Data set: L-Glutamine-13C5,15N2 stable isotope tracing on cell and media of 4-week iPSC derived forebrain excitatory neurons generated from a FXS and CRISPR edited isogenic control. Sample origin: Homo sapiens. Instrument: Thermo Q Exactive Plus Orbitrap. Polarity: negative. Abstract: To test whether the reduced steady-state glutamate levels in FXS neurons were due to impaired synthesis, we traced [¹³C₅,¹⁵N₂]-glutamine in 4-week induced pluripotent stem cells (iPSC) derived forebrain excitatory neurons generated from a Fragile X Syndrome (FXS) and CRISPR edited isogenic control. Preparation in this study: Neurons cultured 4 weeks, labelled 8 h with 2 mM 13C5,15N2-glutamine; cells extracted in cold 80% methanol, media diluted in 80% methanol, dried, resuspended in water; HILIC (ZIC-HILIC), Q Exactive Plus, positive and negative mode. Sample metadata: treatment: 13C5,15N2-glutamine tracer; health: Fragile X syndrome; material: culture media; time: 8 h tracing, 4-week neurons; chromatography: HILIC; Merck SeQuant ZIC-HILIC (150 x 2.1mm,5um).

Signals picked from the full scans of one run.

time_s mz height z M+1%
303 273.111 1.6e5 - -
303 160.087 1.6e5 - -
303 188.065 1.6e5 - -
303 179.093 1.5e5 - -
303 254.116 1.5e5 - -
303 280.132 1.5e5 - -
303 221.068 1.5e5 - -
303 284.127 1.5e5 - -
303 256.095 1.5e5 - -
303 252.089 1.5e5 1 9
303 245.116 1.5e5 - -
303 283.132 1.5e5 - -
303 163.051 1.5e5 - -
303 238.073 1.4e5 - -
303 147.075 1.4e5 - -
303 283.095 1.4e5 - -
303 292.096 1.3e5 - -
303 260.115 1.3e5 - -
303 276.101 1.3e5 - -
303 263.105 1.3e5 1 12
303 265.121 1.2e5 - -
303 174.086 1.2e5 - -
303 312.122 1.2e5 - -
303 321.122 1.2e5 - -
303 233.104 1.2e5 - -
303 277.121 1.2e5 - -
303 248.115 1.2e5 - -
304 172.957 5.0e5 - -
304 134.046 4.9e5 - -
305 121.028 6.8e5 - -
305 235.953 1.2e5 - -
307 413.023 1.2e5 - -
308 94.003 6.8e5 - -
308 76.003 6.4e5 - -
308 117.020 5.8e5 - -
308 76.987 5.5e5 - -
308 115.014 4.3e5 - -
308 73.016 3.7e5 - -
308 79.029 3.4e5 - -
308 84.027 2.7e5 - -
